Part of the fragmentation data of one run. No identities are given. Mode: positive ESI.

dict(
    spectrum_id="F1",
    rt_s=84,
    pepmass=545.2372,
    ions={125.075: 310, 129.099: 239, 159.093: 442, 256.144: 573, 262.102: 324, 274.117: 174, 283.106: 999, 284.144: 210, 286.088: 248, 431.164: 329}
)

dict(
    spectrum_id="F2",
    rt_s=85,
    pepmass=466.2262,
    ions={136.077: 313, 159.072: 169, 213.129: 123, 234.057: 125, 234.136: 131, 241.116: 272, 338.174: 416, 421.202: 454, 423.112: 126, 466.233: 999}
)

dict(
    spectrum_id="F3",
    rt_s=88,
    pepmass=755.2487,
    ions={217.119: 436, 227.101: 366, 296.115: 315, 344.178: 568, 365.146: 331, 413.205: 999, 440.215: 263, 522.186: 545, 639.259: 403, 657.267: 234}
)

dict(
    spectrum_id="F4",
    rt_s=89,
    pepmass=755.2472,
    ions={227.100: 280, 296.124: 710, 326.172: 331, 344.174: 541, 365.141: 486, 366.133: 268, 413.202: 999, 522.183: 482, 639.255: 326, 755.251: 417}
)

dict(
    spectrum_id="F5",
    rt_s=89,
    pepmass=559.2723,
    ions={129.101: 83, 147.077: 553, 159.072: 102, 175.068: 89, 189.101: 84, 244.132: 999, 245.131: 100, 298.136: 83, 315.179: 81, 344.141: 92}
)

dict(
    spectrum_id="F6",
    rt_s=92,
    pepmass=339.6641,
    ions={130.051: 317, 147.078: 228, 217.079: 247, 235.082: 788, 236.087: 161, 244.129: 244, 294.121: 179, 304.103: 999, 305.107: 411, 322.115: 730}
)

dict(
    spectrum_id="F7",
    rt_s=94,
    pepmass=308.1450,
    ions={129.105: 999, 155.087: 250, 181.098: 240, 205.099: 406, 209.093: 621, 212.139: 266, 222.126: 484, 240.136: 848, 275.133: 264, 286.145: 274}
)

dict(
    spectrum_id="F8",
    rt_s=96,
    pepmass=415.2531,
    ions={125.073: 178, 159.092: 259, 160.095: 287, 169.132: 311, 183.149: 999, 197.129: 336, 211.144: 426, 256.143: 175, 303.104: 188, 316.189: 278}
)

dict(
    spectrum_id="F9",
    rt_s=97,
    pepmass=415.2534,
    ions={125.073: 170, 126.055: 209, 159.093: 319, 169.135: 213, 183.150: 999, 197.130: 313, 211.142: 571, 256.139: 189, 303.095: 277, 316.189: 403}
)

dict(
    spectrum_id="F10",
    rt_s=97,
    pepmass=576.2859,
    ions={187.107: 500, 197.131: 621, 215.139: 431, 217.074: 464, 217.128: 422, 226.118: 562, 330.169: 569, 331.164: 852, 343.158: 542, 428.216: 999}
)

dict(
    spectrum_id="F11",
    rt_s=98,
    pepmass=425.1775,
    ions={134.045: 385, 168.067: 285, 203.101: 441, 204.106: 381, 227.067: 356, 231.099: 633, 244.093: 291, 245.076: 999, 314.172: 278, 346.126: 534}
)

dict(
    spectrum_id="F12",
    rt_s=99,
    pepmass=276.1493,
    ions={110.073: 878, 116.073: 669, 155.093: 698, 169.139: 201, 186.095: 198, 188.072: 347, 212.116: 221, 249.100: 502, 260.113: 200, 266.122: 999}
)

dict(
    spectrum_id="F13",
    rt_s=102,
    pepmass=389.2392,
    ions={102.055: 153, 110.073: 163, 127.087: 146, 129.101: 526, 130.049: 263, 136.068: 152, 143.119: 259, 171.114: 530, 229.156: 999, 230.159: 186}
)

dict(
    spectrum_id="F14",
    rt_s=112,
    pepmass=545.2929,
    ions={102.057: 185, 147.075: 369, 150.061: 214, 173.130: 240, 214.121: 227, 226.117: 657, 231.117: 178, 244.127: 999, 258.108: 190, 345.183: 246}
)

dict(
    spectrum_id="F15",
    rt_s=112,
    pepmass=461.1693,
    ions={130.050: 288, 147.077: 290, 167.063: 206, 167.086: 999, 173.130: 165, 201.087: 678, 215.085: 348, 241.086: 185, 243.087: 190, 324.115: 197}
)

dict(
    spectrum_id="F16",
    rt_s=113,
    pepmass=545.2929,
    ions={127.087: 190, 130.051: 190, 214.119: 270, 226.120: 430, 227.103: 243, 230.114: 215, 231.090: 184, 244.131: 999, 276.123: 179, 373.171: 204}
)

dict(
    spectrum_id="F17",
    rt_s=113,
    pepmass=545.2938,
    ions={147.080: 226, 198.073: 162, 201.089: 154, 201.123: 185, 214.119: 151, 218.086: 150, 226.125: 270, 244.131: 999, 258.104: 142, 357.175: 162}
)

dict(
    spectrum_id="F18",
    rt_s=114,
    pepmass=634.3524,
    ions={142.145: 163, 244.129: 999, 256.158: 193, 292.163: 315, 344.181: 184, 373.228: 163, 391.239: 211, 431.221: 232, 431.699: 172, 433.237: 189}
)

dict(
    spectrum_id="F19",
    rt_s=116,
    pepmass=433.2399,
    ions={101.073: 154, 115.051: 180, 120.077: 257, 127.054: 192, 231.115: 214, 235.107: 619, 239.138: 231, 305.168: 219, 336.188: 436, 433.238: 999}
)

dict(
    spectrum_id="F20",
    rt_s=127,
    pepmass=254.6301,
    ions={110.071: 999, 129.102: 140, 143.117: 209, 166.057: 120, 195.108: 200, 207.094: 131, 209.103: 187, 223.149: 125, 227.114: 601, 251.144: 175}
)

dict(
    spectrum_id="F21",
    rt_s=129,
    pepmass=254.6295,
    ions={110.073: 999, 120.084: 277, 140.001: 280, 143.120: 339, 156.121: 169, 163.058: 190, 209.108: 438, 227.116: 819, 234.124: 165, 237.138: 171}
)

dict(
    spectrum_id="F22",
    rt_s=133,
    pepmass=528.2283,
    ions={173.129: 153, 183.112: 177, 201.124: 677, 203.102: 999, 229.119: 354, 244.174: 164, 245.165: 160, 266.146: 209, 312.157: 307, 330.162: 196}
)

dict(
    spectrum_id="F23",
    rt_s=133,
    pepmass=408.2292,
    ions={129.104: 197, 171.150: 151, 201.126: 55, 213.125: 999, 217.119: 68, 226.145: 42, 229.115: 34, 231.094: 35, 260.103: 32, 371.234: 35}
)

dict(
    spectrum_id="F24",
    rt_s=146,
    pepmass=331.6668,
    ions={139.086: 69, 176.080: 82, 221.101: 404, 223.085: 68, 244.125: 56, 249.097: 695, 250.102: 79, 278.122: 83, 306.120: 999, 307.123: 149}
)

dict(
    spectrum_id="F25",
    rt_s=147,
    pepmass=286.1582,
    ions={170.118: 84, 195.114: 74, 197.128: 343, 213.088: 230, 215.140: 999, 216.141: 109, 225.122: 142, 230.115: 109, 243.133: 328, 245.130: 89}
)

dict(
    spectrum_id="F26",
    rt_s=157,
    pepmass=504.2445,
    ions={104.053: 227, 147.076: 727, 171.109: 204, 173.126: 221, 183.111: 233, 188.078: 213, 197.132: 206, 203.100: 185, 233.126: 410, 244.131: 999}
)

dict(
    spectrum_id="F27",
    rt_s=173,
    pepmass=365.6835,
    ions={115.088: 255, 120.087: 315, 129.101: 316, 167.081: 999, 168.077: 248, 217.134: 407, 222.154: 215, 244.164: 636, 245.130: 291, 245.163: 367}
)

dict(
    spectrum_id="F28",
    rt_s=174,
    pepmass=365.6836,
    ions={110.068: 340, 116.071: 466, 120.080: 354, 129.106: 285, 167.079: 588, 197.127: 273, 209.122: 314, 222.129: 334, 223.151: 346, 244.165: 999}
)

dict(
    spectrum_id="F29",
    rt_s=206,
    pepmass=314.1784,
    ions={116.073: 39, 120.081: 96, 127.090: 63, 155.082: 215, 183.155: 31, 217.135: 999, 218.138: 152, 245.130: 501, 246.133: 94, 302.148: 96}
)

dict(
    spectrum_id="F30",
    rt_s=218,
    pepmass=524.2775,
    ions={171.150: 867, 199.145: 299, 245.115: 999, 246.118: 226, 342.185: 343, 376.685: 511, 377.185: 215, 425.210: 993, 425.708: 468, 455.268: 360}
)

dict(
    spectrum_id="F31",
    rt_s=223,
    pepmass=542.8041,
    ions={197.128: 226, 212.103: 423, 229.155: 162, 230.115: 193, 263.138: 999, 264.142: 158, 296.197: 245, 360.191: 867, 361.195: 250, 395.267: 144}
)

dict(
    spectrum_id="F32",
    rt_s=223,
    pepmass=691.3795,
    ions={116.070: 140, 215.138: 479, 217.132: 250, 229.152: 404, 244.130: 999, 245.127: 289, 360.186: 152, 437.215: 141, 527.276: 155, 638.343: 148}
)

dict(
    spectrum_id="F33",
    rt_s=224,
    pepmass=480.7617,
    ions={136.078: 760, 147.075: 509, 183.148: 553, 211.145: 459, 217.134: 492, 244.129: 999, 245.128: 609, 310.209: 402, 399.198: 414, 454.265: 388}
)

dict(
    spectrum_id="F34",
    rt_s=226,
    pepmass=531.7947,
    ions={155.082: 118, 169.135: 73, 183.114: 192, 183.147: 119, 211.144: 75, 215.140: 999, 216.147: 90, 229.155: 465, 391.233: 156, 409.243: 193}
)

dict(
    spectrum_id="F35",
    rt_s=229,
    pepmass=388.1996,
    ions={171.149: 999, 177.102: 356, 297.142: 460, 320.142: 553, 345.682: 376, 360.159: 629, 368.670: 918, 369.174: 377, 369.682: 519, 384.667: 370}
)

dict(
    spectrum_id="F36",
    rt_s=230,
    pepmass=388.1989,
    ions={171.145: 999, 249.116: 385, 297.144: 531, 305.175: 453, 311.143: 417, 335.167: 489, 346.675: 677, 348.087: 398, 359.667: 556, 368.673: 864}
)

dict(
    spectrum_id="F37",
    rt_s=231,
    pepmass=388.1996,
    ions={171.150: 550, 229.153: 725, 245.125: 302, 345.672: 349, 347.177: 388, 361.170: 345, 361.667: 780, 368.670: 999, 376.665: 300, 384.663: 313}
)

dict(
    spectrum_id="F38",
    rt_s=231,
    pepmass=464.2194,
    ions={217.134: 71, 333.153: 88, 333.659: 67, 336.146: 72, 358.148: 72, 407.677: 999, 408.180: 341, 408.685: 124, 454.174: 67, 464.222: 524}
)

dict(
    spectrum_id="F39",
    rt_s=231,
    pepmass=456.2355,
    ions={136.076: 999, 137.079: 96, 155.088: 87, 229.154: 226, 235.141: 427, 245.129: 104, 292.133: 67, 383.224: 81, 405.216: 160, 449.222: 188}
)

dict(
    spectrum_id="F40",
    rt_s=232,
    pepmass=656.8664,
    ions={116.073: 337, 183.149: 327, 211.143: 253, 212.102: 500, 229.156: 346, 230.113: 999, 244.129: 667, 245.130: 319, 441.763: 237, 499.800: 278}
)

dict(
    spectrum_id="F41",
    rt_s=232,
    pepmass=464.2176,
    ions={232.111: 103, 333.153: 110, 358.144: 304, 407.674: 999, 408.175: 607, 408.681: 109, 414.685: 121, 441.217: 114, 462.230: 115, 464.219: 522}
)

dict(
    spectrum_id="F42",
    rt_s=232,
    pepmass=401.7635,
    ions={166.062: 234, 183.150: 240, 211.143: 209, 223.156: 206, 229.155: 659, 234.122: 161, 251.149: 999, 364.232: 515, 365.234: 201, 376.198: 255}
)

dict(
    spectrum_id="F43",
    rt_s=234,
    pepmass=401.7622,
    ions={110.073: 181, 183.148: 286, 221.102: 184, 223.151: 211, 229.155: 680, 251.150: 999, 279.146: 181, 364.232: 422, 365.236: 196, 376.196: 393}
)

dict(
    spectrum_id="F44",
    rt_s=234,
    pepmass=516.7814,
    ions={110.072: 340, 116.070: 669, 171.074: 647, 211.142: 331, 217.133: 344, 219.077: 415, 245.116: 999, 392.233: 332, 455.268: 356, 461.280: 461}
)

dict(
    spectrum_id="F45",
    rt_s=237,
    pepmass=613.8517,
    ions={116.073: 126, 201.124: 303, 245.115: 999, 246.117: 194, 296.197: 232, 342.182: 161, 358.214: 120, 455.262: 162, 499.290: 184, 583.333: 138}
)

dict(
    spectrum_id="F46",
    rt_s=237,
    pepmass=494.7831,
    ions={136.078: 950, 155.080: 462, 183.149: 510, 217.132: 472, 229.155: 999, 235.146: 981, 245.126: 570, 252.137: 453, 399.205: 687, 437.213: 597}
)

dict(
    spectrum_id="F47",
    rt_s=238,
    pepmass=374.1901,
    ions={116.072: 999, 119.048: 189, 120.085: 377, 130.064: 148, 136.075: 230, 183.149: 233, 231.113: 763, 233.095: 163, 233.128: 886, 234.133: 286}
)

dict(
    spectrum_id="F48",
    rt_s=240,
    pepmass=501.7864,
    ions={136.075: 179, 185.166: 427, 213.163: 184, 217.133: 234, 229.154: 999, 230.157: 262, 245.125: 261, 261.128: 126, 383.226: 159, 384.229: 127}
)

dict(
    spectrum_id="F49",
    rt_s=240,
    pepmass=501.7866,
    ions={120.079: 239, 155.083: 513, 185.165: 496, 213.158: 360, 217.135: 615, 229.153: 999, 245.127: 271, 268.165: 254, 286.174: 349, 383.223: 338}
)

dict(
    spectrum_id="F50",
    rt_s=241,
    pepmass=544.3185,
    ions={116.071: 614, 120.080: 371, 127.087: 655, 155.082: 999, 183.150: 314, 229.155: 340, 251.149: 303, 348.198: 339, 392.233: 320, 461.291: 356}
)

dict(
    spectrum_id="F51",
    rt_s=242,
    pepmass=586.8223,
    ions={199.106: 446, 217.131: 198, 219.153: 226, 227.103: 264, 229.159: 262, 245.119: 999, 392.184: 234, 455.265: 281, 472.293: 215, 583.323: 395}
)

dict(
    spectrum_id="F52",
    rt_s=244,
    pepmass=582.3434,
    ions={147.077: 236, 155.083: 96, 183.148: 102, 211.146: 87, 217.136: 89, 227.101: 67, 244.130: 999, 245.133: 151, 310.212: 100, 440.254: 77}
)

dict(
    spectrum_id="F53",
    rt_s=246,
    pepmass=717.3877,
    ions={169.133: 162, 245.114: 999, 342.180: 133, 381.215: 234, 409.209: 474, 455.265: 164, 480.281: 136, 508.278: 485, 583.324: 624, 584.335: 134}
)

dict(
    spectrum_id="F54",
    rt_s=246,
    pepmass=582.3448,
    ions={198.122: 99, 211.145: 152, 215.141: 123, 217.136: 175, 229.158: 247, 244.129: 999, 245.131: 137, 310.207: 149, 498.262: 112, 512.285: 161}
)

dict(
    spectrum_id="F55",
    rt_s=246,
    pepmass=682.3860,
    ions={229.156: 163, 230.112: 304, 263.140: 691, 296.200: 242, 340.160: 348, 344.180: 168, 360.187: 999, 361.190: 385, 453.244: 269, 653.355: 394}
)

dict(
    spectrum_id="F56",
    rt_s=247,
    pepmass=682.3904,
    ions={116.073: 150, 226.119: 157, 229.153: 213, 244.133: 136, 263.140: 398, 296.200: 153, 360.193: 999, 361.201: 226, 453.251: 296, 653.360: 254}
)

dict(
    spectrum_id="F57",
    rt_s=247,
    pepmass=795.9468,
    ions={211.143: 144, 215.139: 999, 229.161: 155, 230.114: 222, 230.161: 170, 244.131: 131, 529.266: 133, 586.863: 120, 739.409: 230, 740.403: 130}
)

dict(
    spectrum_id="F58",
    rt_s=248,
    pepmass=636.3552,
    ions={120.081: 576, 166.084: 969, 171.152: 368, 213.158: 360, 227.102: 773, 229.152: 391, 265.156: 426, 329.126: 595, 583.332: 999, 584.313: 401}
)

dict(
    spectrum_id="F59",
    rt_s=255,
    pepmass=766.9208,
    ions={199.111: 310, 227.102: 422, 344.184: 928, 409.210: 706, 410.210: 345, 508.277: 999, 509.285: 352, 583.324: 645, 584.333: 263, 608.361: 282}
)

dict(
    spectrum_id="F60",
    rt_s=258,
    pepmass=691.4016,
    ions={183.147: 322, 211.145: 262, 227.100: 408, 245.119: 324, 342.173: 559, 344.184: 850, 345.190: 287, 455.266: 520, 583.322: 999, 584.332: 389}
)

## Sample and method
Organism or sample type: Vibrio mediterranei
Instrument: maXis
Study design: Oculina patagonica corals and the pathogens Vibrio mediterranei and Vibrio coralliilyticus were studied alone and together, in petri-dish cultures and in coral experiments at 20 and 28 °C. Corals were uninfected, infected, or exposed to vibrios enclosed in dialysis membranes. The aim was to see how Vibrio competition changes coral metabolomes.
Sample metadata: setting: 28 °C; method: C18 reversed phase, ESI positive, maXis Q-TOF; material: bacterial culture; treatment: monoculture
Title: Metabolomes from O. patagonica - V. mediterranei - V. coralliilyticus co-cultures
Accession: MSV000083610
